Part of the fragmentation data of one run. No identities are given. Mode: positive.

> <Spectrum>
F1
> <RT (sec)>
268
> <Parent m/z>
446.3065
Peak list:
444.793[8]
444.229[11]
429.240[11]
428.323[19]
427.320[10]
411.304[6]
410.247[10]
407.168[13]
392.262[13]
385.217[7]
351.035[8]
327.129[16]
316.060[11]
311.154[13]
293.102[4]
247.071[9]
235.092[15]
230.084[12]
224.166[5]
185.076[12]
165.090[30]
157.078[10]
156.080[100]
110.073[11]
97.100[9]

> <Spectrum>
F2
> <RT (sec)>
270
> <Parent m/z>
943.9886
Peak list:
943.997[100]
905.191[10]
872.305[8]
837.286[8]
559.266[18]
551.236[9]
538.174[9]
521.140[11]
489.163[10]
476.275[11]
402.128[10]
395.249[8]
378.071[12]
369.124[9]
361.807[8]
342.154[10]
341.231[8]
337.158[10]
335.198[10]
331.126[8]
323.213[20]
311.213[13]
310.158[17]
309.118[9]
299.184[10]
292.104[9]
291.103[8]
285.068[10]
271.170[11]
271.099[8]
257.159[12]
191.073[18]
190.167[12]
169.076[10]
139.072[12]
137.093[11]

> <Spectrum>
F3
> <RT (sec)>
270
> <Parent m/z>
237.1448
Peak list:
237.147[100]
163.077[23]
135.120[25]
98.985[26]

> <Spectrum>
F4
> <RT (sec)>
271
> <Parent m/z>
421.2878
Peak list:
421.293[100]
419.277[21]
419.246[9]
403.282[9]
403.243[11]
402.251[2]
391.194[2]
385.272[7]
385.161[5]
381.220[6]
363.263[5]
352.132[6]
347.210[9]
343.094[3]
341.149[6]
319.155[6]
313.222[8]
296.980[4]
293.191[6]
280.165[5]
252.145[7]
233.109[4]
225.106[7]
207.096[8]
204.071[5]
178.112[4]
159.112[7]
143.105[6]
97.026[7]

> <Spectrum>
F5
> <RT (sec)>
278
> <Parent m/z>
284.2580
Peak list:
284.262[73]
267.241[8]
266.252[100]
265.255[19]
262.042[16]
261.249[25]
260.104[14]
259.124[14]
254.238[7]
253.099[18]
243.227[12]
243.158[22]
236.238[8]
227.131[11]
224.118[15]
219.131[16]
206.197[21]
157.121[16]
151.110[9]
149.132[20]
125.128[14]
115.961[20]
114.963[17]
111.119[13]
85.098[12]

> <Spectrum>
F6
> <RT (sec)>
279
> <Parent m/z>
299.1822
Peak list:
299.182[100]
297.086[11]
284.087[21]
283.078[11]
282.216[19]
280.197[15]
257.268[13]
255.245[16]
242.046[15]
241.986[5]
239.238[12]
239.159[18]
226.210[16]
210.139[17]
210.078[10]
175.107[22]
157.134[22]
151.140[12]
136.083[12]
121.100[33]
107.050[23]
97.014[17]

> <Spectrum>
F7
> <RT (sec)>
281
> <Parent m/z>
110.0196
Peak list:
107.516[15]
99.011[21]
98.512[100]

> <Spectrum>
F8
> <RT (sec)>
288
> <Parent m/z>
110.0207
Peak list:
98.513[100]
97.513[20]

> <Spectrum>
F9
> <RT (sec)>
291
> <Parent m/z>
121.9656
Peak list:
121.966[100]
113.961[11]

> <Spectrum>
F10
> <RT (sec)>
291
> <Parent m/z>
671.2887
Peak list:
671.292[100]
669.360[5]
669.294[7]
669.153[5]
668.374[5]
668.287[5]
655.331[7]
609.307[7]
602.232[6]
591.321[5]
490.209[5]
434.277[5]
433.230[8]
381.187[5]
374.140[5]
365.139[5]
363.178[6]
351.155[14]
348.157[5]
341.184[5]
337.133[5]
335.214[5]
303.048[6]
297.036[4]
290.267[8]
283.206[5]
272.267[7]
266.111[6]
243.133[6]
241.177[4]
232.067[5]
229.157[6]
143.108[5]
123.040[4]
99.044[6]
95.085[5]

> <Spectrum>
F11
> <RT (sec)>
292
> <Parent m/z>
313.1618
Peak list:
313.158[100]
298.218[10]
297.154[10]
294.144[7]
279.198[7]
275.194[8]
272.974[8]
268.102[4]
261.185[5]
261.097[3]
253.087[3]
247.027[4]
202.026[8]
171.096[3]
159.119[5]
149.066[4]
135.118[6]
129.096[4]
121.102[6]
119.084[6]
117.069[6]
107.086[6]

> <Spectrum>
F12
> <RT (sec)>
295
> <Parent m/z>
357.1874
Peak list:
357.187[100]
355.275[2]
355.212[2]
341.237[2]
339.213[2]
317.150[1]
300.192[2]
299.182[1]
297.172[1]
294.216[3]
268.165[3]
255.247[2]
254.248[33]
231.078[2]
229.191[2]
197.187[1]
179.173[3]
167.138[2]
159.079[2]
121.066[2]

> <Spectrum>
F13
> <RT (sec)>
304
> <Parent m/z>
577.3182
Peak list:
577.317[100]
575.325[8]
560.429[5]
556.250[8]
539.365[5]
535.369[7]
520.308[6]
519.308[15]
505.672[5]
465.284[6]
441.303[5]
436.167[7]
426.145[7]
423.191[5]
422.946[5]
419.235[6]
402.240[6]
389.204[6]
345.136[5]
337.099[10]
335.303[6]
333.199[8]
324.230[6]
321.142[11]
309.175[8]
307.146[6]
305.212[10]
276.173[6]
267.122[5]
261.143[8]
261.063[7]
229.182[7]
225.188[9]
187.110[6]
143.122[9]
110.101[7]

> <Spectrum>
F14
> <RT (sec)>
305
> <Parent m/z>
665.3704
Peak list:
665.373[100]
663.409[7]
662.392[3]
635.469[3]
607.360[6]
566.153[3]
565.336[2]
431.227[2]
425.217[3]
385.228[3]
375.266[4]
372.073[4]
366.232[3]
366.129[2]
355.153[2]
351.179[3]
349.241[3]
346.168[2]
329.156[3]
329.063[4]
313.221[3]
307.134[3]
284.106[3]
283.016[3]
268.156[3]
251.069[4]
247.147[2]
247.102[4]
239.140[3]
222.123[3]
219.070[2]
207.122[3]
187.113[3]
174.132[4]
171.135[4]
113.064[3]

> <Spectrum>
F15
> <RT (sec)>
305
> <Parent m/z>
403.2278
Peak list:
401.214[5]
387.277[3]
383.147[4]
368.126[3]
366.160[3]
311.221[5]
273.173[6]
221.137[3]
201.114[4]
178.112[4]
177.111[6]
172.138[12]
171.138[100]
163.072[4]
149.099[4]
133.084[6]
107.067[5]
89.062[4]

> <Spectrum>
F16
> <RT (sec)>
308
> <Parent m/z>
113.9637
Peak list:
113.963[100]
89.931[16]

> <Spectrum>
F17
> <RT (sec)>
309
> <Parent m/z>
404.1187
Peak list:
399.113[33]
398.126[31]
384.065[14]
382.055[12]
381.113[20]
380.114[33]
375.109[31]
358.108[21]
357.104[21]
328.225[15]
300.170[32]
290.233[14]
272.247[14]
269.103[15]
260.134[15]
259.129[14]
258.129[14]
257.117[42]
249.127[14]
240.177[14]
229.943[100]
213.099[20]
212.931[26]
211.935[34]
203.137[13]
195.107[12]
191.099[13]
191.071[18]
183.135[11]
173.137[12]
172.147[17]
171.137[15]
157.032[12]
139.038[14]
117.054[12]
113.966[20]

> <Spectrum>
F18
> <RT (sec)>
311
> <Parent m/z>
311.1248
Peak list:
311.128[100]
309.224[6]
295.224[36]
294.277[16]
293.823[10]
293.216[24]
293.056[14]
292.196[13]
275.208[15]
265.260[16]
241.217[14]
221.151[12]
211.136[21]
209.152[23]
171.094[14]
142.936[31]
137.094[14]
111.119[27]

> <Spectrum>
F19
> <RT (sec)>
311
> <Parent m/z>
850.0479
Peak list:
850.049[35]
809.010[18]
808.002[100]
695.990[5]
675.987[15]
655.958[3]
563.983[5]
543.959[4]
471.959[3]
451.953[5]
437.187[3]
359.943[5]
348.968[4]
319.935[7]
248.918[5]
245.938[4]
228.907[4]
214.909[3]

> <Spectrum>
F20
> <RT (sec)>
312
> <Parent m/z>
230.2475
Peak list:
230.250[100]
212.234[5]
212.196[9]
212.110[6]
183.098[7]
95.084[10]

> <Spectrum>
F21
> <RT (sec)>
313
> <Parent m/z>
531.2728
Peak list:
529.279[14]
513.397[12]
511.382[13]
491.019[11]
485.098[16]
416.220[22]
415.230[11]
415.196[23]
399.092[11]
398.197[7]
397.202[22]
364.142[9]
327.204[13]
308.117[8]
306.109[8]
294.053[18]
288.243[12]
281.132[15]
271.194[20]
267.118[15]
263.124[20]
237.163[13]
225.169[15]
225.146[12]
223.213[10]
219.004[13]
191.109[12]
183.138[16]
183.102[26]
135.083[10]
128.070[22]
120.092[30]
119.084[100]
118.088[20]
113.093[18]
83.049[17]

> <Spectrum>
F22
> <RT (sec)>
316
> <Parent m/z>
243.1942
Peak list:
243.192[100]
208.146[13]
207.177[15]
159.116[9]
156.077[23]
133.100[15]
127.111[16]

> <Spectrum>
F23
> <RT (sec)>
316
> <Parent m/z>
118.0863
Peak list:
118.088[100]
108.962[21]

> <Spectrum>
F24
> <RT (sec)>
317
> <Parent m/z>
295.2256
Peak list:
295.223[100]
293.206[20]
279.217[13]
278.214[38]
277.214[29]
259.209[24]
249.187[13]
241.197[22]
235.160[15]
221.151[11]
219.175[10]
219.135[17]
208.985[12]
199.076[15]
196.177[20]
196.145[11]
193.159[15]
191.143[14]
183.140[23]
179.135[13]
179.113[22]
171.114[19]
163.148[16]
163.117[13]
141.123[19]
131.085[36]
119.088[17]
118.992[27]
113.098[13]
109.066[16]

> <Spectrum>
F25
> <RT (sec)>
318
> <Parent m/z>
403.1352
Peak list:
399.126[27]
398.131[36]
381.119[16]
380.127[48]
379.162[24]
376.118[17]
375.108[29]
375.054[19]
362.105[21]
303.160[16]
300.160[38]
277.145[29]
263.165[16]
260.117[15]
259.137[57]
258.116[21]
257.115[38]
253.939[17]
241.121[55]
239.113[29]
238.969[17]
237.088[30]
229.941[72]
227.085[15]
212.925[16]
211.930[100]
198.135[15]
177.163[18]
173.134[18]
169.028[16]
163.084[21]
149.096[17]
131.972[34]
114.970[18]
113.960[35]
97.099[35]

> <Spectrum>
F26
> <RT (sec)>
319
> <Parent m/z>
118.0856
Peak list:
118.087[100]
98.950[12]

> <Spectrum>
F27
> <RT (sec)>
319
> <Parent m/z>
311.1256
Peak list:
311.126[100]
295.254[12]
295.136[12]
292.200[4]
279.137[6]
271.264[12]
270.286[13]
267.164[11]
221.115[11]
215.181[25]
189.112[15]
171.113[11]
163.147[19]
163.106[10]
153.090[18]
142.933[18]
99.077[16]
94.062[13]

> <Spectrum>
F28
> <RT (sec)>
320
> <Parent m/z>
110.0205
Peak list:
103.935[37]
95.955[100]

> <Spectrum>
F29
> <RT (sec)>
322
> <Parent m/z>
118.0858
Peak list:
118.086[100]
105.522[18]

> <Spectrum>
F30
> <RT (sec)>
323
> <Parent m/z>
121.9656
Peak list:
121.967[100]
113.958[22]
103.959[16]
80.942[17]

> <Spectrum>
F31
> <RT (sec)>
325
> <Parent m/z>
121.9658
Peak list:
121.967[100]
84.959[4]

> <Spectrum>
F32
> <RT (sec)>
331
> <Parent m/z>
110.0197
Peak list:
99.946[16]
98.514[100]
87.008[22]

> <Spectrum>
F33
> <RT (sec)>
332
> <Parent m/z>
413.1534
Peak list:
408.153[56]
391.126[13]
390.139[19]
388.140[13]
386.139[20]
385.132[100]
384.145[12]
372.125[17]
368.118[17]
367.121[53]
349.119[19]
347.096[45]
339.082[16]
331.101[33]
329.078[17]
328.071[13]
327.099[12]
327.069[22]
317.057[13]
303.035[17]
283.042[13]
277.145[16]
265.024[13]
246.040[14]
243.174[13]
239.125[15]
227.076[15]
226.009[12]
216.961[12]
210.951[13]
177.111[16]
151.077[18]
143.038[20]
133.066[37]
119.087[16]
113.060[13]

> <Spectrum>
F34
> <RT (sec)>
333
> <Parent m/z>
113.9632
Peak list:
113.965[100]
102.507[16]

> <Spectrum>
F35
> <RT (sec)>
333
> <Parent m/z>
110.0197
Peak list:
110.017[14]
98.513[100]

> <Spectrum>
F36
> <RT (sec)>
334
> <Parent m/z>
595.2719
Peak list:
595.274[100]
592.268[6]
579.289[3]
575.310[9]
572.416[4]
560.287[4]
535.251[5]
501.283[5]
451.305[3]
437.093[4]
436.338[4]
431.330[5]
408.237[4]
405.237[4]
393.227[5]
351.122[5]
343.143[4]
337.181[5]
335.224[6]
329.119[4]
321.139[4]
300.290[18]
295.196[7]
283.284[10]
282.277[17]
277.195[6]
259.104[5]
249.116[4]
246.094[5]
227.065[3]
220.054[4]
206.128[5]
201.163[6]
177.103[4]
170.078[4]
83.049[7]

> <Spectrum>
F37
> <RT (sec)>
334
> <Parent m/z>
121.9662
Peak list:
122.058[9]
121.966[100]

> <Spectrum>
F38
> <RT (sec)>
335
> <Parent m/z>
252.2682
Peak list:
252.268[100]
235.201[23]
217.194[81]
193.199[19]
189.092[8]
184.988[12]
165.124[20]
155.104[26]
149.024[27]
131.931[18]
129.090[14]
123.117[20]
99.080[32]

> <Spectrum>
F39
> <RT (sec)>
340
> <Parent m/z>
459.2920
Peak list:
459.292[100]
457.221[2]
443.263[2]
441.325[2]
441.278[2]
439.293[3]
437.155[2]
418.136[2]
414.135[3]
413.246[1]
395.107[1]
377.158[1]
355.174[2]
338.155[2]
326.287[3]
317.143[2]
316.169[4]
315.170[3]
314.169[3]
311.125[1]
303.161[2]
283.284[2]
283.164[2]
282.287[3]
267.175[2]
255.229[2]
252.132[4]
221.140[3]
201.175[2]
200.171[2]
199.807[1]
199.168[15]
185.130[3]
177.110[2]
127.075[2]
118.088[2]

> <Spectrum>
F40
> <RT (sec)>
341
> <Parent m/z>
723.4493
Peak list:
723.449[100]
721.515[2]
721.458[1]
720.442[2]
719.486[4]
709.323[1]
706.434[1]
704.367[2]
697.371[3]
680.329[1]
678.480[2]
667.475[1]
659.429[2]
644.332[2]
604.338[2]
600.305[3]
566.355[2]
552.320[2]
522.321[3]
467.334[2]
466.282[3]
459.155[2]
435.232[2]
415.285[2]
409.231[2]
406.047[1]
405.116[3]
392.308[2]
371.268[2]
370.131[3]
336.175[1]
325.155[1]
321.116[4]
313.226[2]
291.242[6]
265.163[1]

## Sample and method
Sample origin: Homo sapiens
MS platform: maXis
Preparation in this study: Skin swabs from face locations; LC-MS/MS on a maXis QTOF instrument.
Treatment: Colgate facial cleanser
Time: day 14, 84 hours after use
Material: facial skin swab
Dataset: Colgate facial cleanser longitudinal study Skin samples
